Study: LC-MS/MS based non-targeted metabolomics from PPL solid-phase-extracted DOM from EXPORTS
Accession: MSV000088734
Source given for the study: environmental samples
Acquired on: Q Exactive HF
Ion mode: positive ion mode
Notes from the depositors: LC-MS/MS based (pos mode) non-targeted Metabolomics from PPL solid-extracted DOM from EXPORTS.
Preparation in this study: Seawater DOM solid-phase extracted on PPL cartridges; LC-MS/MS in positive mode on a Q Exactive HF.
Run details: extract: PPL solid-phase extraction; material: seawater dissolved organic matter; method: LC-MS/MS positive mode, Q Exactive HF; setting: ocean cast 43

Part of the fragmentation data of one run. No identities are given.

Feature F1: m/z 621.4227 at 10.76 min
74.0971 : 100
147.1858 : 11
183.1624 : 51
185.1597 : 14

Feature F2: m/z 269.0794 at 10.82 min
142.9386 : 100
217.8095 : 11
269.0796 : 39

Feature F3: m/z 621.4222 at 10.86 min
74.0971 : 100
147.1857 : 10
183.1624 : 55
185.1594 : 14

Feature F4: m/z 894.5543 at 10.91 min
74.0970 : 96
147.1855 : 18
183.1624 : 100
185.1592 : 33
216.8174 : 13
292.2297 : 6
294.2261 : 6
401.2928 : 15
403.2911 : 25
405.2898 : 5

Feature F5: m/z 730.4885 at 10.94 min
74.0970 : 100
147.1857 : 14
183.1624 : 94
185.1593 : 18
292.2282 : 5

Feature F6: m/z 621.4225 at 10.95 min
74.0971 : 100
147.1857 : 10
183.1624 : 57
185.1593 : 13

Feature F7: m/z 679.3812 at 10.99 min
74.0971 : 100
96.0786 : 8
132.0553 : 87
134.0522 : 17
147.1861 : 4
183.1622 : 20
185.1578 : 4
205.1444 : 13
217.0502 : 14
241.1206 : 11
243.1174 : 6
350.1866 : 8
352.1830 : 7

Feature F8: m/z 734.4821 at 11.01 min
74.0971 : 100
147.1856 : 14
183.1625 : 46
185.1593 : 44

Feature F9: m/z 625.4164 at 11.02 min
74.0971 : 100
147.1853 : 9
183.1623 : 23
185.1594 : 35

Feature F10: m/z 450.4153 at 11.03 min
57.0706 : 11
74.0970 : 100
216.9573 : 15

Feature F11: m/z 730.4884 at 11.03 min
74.0971 : 100
147.1857 : 14
183.1624 : 95
185.1593 : 19
292.2282 : 5

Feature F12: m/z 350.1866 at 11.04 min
74.0971 : 100
96.0789 : 18
132.0553 : 69
303.3392 : 5

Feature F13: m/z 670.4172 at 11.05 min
74.0971 : 47
132.0554 : 13
517.3713 : 100

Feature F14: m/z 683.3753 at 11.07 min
66.0777 : 6
69.8801 : 6
74.0971 : 100
90.0316 : 5
96.0791 : 13
132.0551 : 68
134.0522 : 65
183.1620 : 8
185.1591 : 14
205.1445 : 11
207.1415 : 8
219.0846 : 18
232.9017 : 6
241.1207 : 7
243.1182 : 17
252.9642 : 6
279.2956 : 5
345.0818 : 6
354.1846 : 9

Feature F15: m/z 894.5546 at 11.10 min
74.0971 : 83
147.1857 : 17
183.1624 : 100
185.1593 : 32
292.2278 : 8
294.2259 : 6
401.2944 : 14
403.2905 : 21
405.2870 : 5

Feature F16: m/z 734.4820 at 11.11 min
74.0970 : 100
147.1856 : 13
183.1624 : 47
185.1593 : 47

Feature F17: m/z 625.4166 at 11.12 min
74.0971 : 100
147.1858 : 10
171.0139 : 4
183.1625 : 23
185.1595 : 34

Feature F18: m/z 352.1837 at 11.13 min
53.0214 : 4
74.0970 : 100
96.0786 : 14
132.0552 : 51
134.0524 : 23
232.0674 : 5
303.3236 : 10

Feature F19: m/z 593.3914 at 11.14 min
74.0970 : 100
91.0580 : 8
147.1859 : 7
183.1622 : 38
185.1597 : 7
285.0097 : 4
310.3113 : 13

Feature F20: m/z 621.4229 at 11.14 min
74.0971 : 100
147.1857 : 10
183.1624 : 49
185.1594 : 12

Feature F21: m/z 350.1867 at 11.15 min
74.0970 : 100
96.0788 : 18
132.0551 : 74
220.0618 : 7
303.3264 : 5

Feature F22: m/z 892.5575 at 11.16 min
74.0971 : 67
147.1863 : 13
183.1624 : 100
185.1591 : 13
292.2280 : 8
401.2931 : 23
403.2906 : 13

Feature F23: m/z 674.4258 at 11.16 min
74.0971 : 100
147.1858 : 10
183.1624 : 68
185.1597 : 10
216.9930 : 22
303.3408 : 5

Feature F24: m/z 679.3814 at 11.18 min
74.0970 : 100
96.0786 : 7
132.0552 : 65
134.0523 : 12
183.1622 : 16
185.1596 : 5
205.1444 : 9
241.1216 : 8
243.1174 : 5
350.1865 : 4
352.1832 : 5

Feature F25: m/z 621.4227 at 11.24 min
74.0970 : 100
147.1856 : 11
183.1624 : 51
185.1595 : 12

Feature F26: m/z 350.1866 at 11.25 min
74.0970 : 100
96.0786 : 11
132.0551 : 66
152.8752 : 5
219.8494 : 9
219.8723 : 9

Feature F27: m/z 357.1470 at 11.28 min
74.0972 : 8
80.9484 : 5
181.9064 : 5
217.7951 : 13
217.8208 : 11
281.8625 : 6
303.3181 : 7
357.1465 : 100

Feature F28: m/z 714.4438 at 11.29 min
74.0971 : 23
561.3977 : 100

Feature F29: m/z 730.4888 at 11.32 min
74.0971 : 100
147.1858 : 4
183.1626 : 60
185.1599 : 9
217.1939 : 9
217.2193 : 15
497.5972 : 6
605.4160 : 7

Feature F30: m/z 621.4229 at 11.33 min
74.0970 : 100
147.1850 : 4
183.1627 : 49
185.1594 : 13
217.8792 : 15
303.3154 : 4
621.4155 : 6

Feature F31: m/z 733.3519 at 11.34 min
57.0707 : 9
74.0971 : 100
183.1624 : 13
184.1655 : 4
185.1591 : 6
217.0587 : 18
303.3188 : 5

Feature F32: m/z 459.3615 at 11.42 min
57.0706 : 19
74.0971 : 100
80.9485 : 5
129.9880 : 6
235.0521 : 32
291.1141 : 30
347.1772 : 32

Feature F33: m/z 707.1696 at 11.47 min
64.8981 : 5
64.9088 : 5
74.0969 : 12
195.0617 : 5
303.3211 : 12
587.4122 : 23
707.1638 : 100

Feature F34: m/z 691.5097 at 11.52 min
74.0971 : 100
74.9307 : 4
80.9482 : 4
217.1566 : 20
217.1823 : 8
303.3352 : 9
357.1483 : 14
357.2519 : 4
479.9897 : 5
485.3584 : 6
688.8035 : 6

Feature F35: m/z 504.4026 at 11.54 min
56.0433 : 5
64.9783 : 5
74.0970 : 14
152.0964 : 5
217.1091 : 32
303.3153 : 11
303.3495 : 5
504.4027 : 100

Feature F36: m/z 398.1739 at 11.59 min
72.8919 : 4
182.1416 : 6
217.8763 : 11
217.9007 : 11
238.8308 : 5
303.3091 : 10
303.3450 : 7
357.1466 : 100
398.1735 : 7

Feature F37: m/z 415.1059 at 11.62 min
80.9485 : 27
82.9451 : 7
147.1153 : 4
171.0153 : 5
197.8678 : 6
216.9850 : 35
303.3314 : 12
357.1468 : 100

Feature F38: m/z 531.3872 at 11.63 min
74.0969 : 9
80.9482 : 6
161.0928 : 6
303.3310 : 12
357.1478 : 22
428.0641 : 7
531.3874 : 100

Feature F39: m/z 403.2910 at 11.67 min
74.0970 : 100
80.9484 : 20
82.9453 : 11
90.9774 : 6
147.1855 : 5
183.1623 : 7
208.8915 : 4
288.0509 : 5

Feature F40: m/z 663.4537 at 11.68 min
57.0706 : 25
327.0781 : 43
383.1407 : 52
439.2034 : 70
495.2659 : 100
551.3297 : 35
607.3903 : 10
663.4603 : 8

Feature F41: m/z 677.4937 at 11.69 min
74.0971 : 100
80.0676 : 4
303.3172 : 7
542.1117 : 11

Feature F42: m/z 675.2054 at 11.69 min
80.9485 : 9
128.1433 : 11
196.8293 : 7
223.8698 : 6
292.7134 : 6
540.1134 : 83
572.1006 : 19
675.2039 : 100

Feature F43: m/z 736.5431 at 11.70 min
57.0706 : 13
74.0970 : 100
383.1407 : 4
439.2033 : 6
495.2658 : 10
551.3287 : 5

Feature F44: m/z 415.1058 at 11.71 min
58.0157 : 5
80.9485 : 37
82.9453 : 10
83.8966 : 5
100.9542 : 5
178.0723 : 6
303.3159 : 11
303.3489 : 5
357.1469 : 100
357.1950 : 4

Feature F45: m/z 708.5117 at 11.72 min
57.0706 : 19
74.0970 : 6
303.3177 : 10
327.0771 : 25
383.1402 : 48
439.2038 : 67
495.2658 : 100
551.3279 : 62
607.3920 : 35
663.4506 : 10

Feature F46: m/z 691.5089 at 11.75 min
57.0706 : 7
57.0814 : 6
74.0970 : 100
85.8812 : 6
303.3195 : 11
357.1481 : 21
633.7996 : 6
654.6407 : 6

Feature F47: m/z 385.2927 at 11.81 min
62.9824 : 6
74.0967 : 6
218.2665 : 15
303.3412 : 9
385.2939 : 100

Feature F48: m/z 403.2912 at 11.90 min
74.0971 : 100
80.9486 : 19
82.9454 : 11
90.9773 : 10
129.9866 : 5
183.1621 : 12
185.1577 : 6
216.9070 : 29
255.8662 : 5
303.3333 : 6
316.9467 : 4

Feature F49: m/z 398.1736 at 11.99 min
53.0203 : 6
74.0969 : 9
80.9491 : 6
125.1273 : 7
128.0703 : 9
161.9656 : 6
218.2175 : 23
218.2432 : 13
303.3393 : 9
357.1477 : 100
398.1740 : 8

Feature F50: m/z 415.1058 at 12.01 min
69.0870 : 5
80.9485 : 21
82.9453 : 16
84.9232 : 5
207.9062 : 6
217.9782 : 31
357.1467 : 100

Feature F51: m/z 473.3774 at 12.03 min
57.0706 : 7
64.9779 : 5
74.0971 : 100
80.9483 : 8
86.0188 : 4
208.1556 : 5
217.2386 : 23
303.3180 : 5
357.1477 : 18
